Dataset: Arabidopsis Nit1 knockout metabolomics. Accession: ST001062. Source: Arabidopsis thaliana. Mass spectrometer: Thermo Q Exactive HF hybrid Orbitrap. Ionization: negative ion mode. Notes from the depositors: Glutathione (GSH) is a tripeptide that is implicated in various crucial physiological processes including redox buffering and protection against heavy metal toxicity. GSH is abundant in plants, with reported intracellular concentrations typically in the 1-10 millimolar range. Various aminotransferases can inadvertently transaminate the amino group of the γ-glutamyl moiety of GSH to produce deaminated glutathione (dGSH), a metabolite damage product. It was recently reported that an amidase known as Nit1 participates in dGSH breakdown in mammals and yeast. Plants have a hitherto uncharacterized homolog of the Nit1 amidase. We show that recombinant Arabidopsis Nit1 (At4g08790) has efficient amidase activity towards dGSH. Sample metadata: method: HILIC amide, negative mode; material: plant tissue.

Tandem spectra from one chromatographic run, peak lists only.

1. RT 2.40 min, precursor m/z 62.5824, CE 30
61.9869 100
62.9839 4
62.9910 1

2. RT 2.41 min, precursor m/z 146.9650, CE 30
61.9870 100
87.0074 5

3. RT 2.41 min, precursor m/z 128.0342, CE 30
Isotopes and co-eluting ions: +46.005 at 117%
128.0342 100
101.6494 2
97.3371 2

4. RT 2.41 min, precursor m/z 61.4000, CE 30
61.8530 100
61.7254 100
61.4019 74

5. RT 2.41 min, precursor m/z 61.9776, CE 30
61.9870 100

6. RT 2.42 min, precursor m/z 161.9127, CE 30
115.9195 100
161.9127 29
61.9870 15

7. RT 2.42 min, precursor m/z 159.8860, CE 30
61.9870 100
159.8859 50
113.9250 24

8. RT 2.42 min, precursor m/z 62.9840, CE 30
62.9841 100
62.9910 31

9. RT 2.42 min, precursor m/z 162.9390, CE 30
61.9870 100
116.9197 15

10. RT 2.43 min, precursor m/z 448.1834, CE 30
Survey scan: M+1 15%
61.9870 100

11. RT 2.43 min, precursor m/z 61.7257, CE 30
61.9870 100

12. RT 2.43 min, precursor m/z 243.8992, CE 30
61.9870 100
197.9059 46
243.8993 44
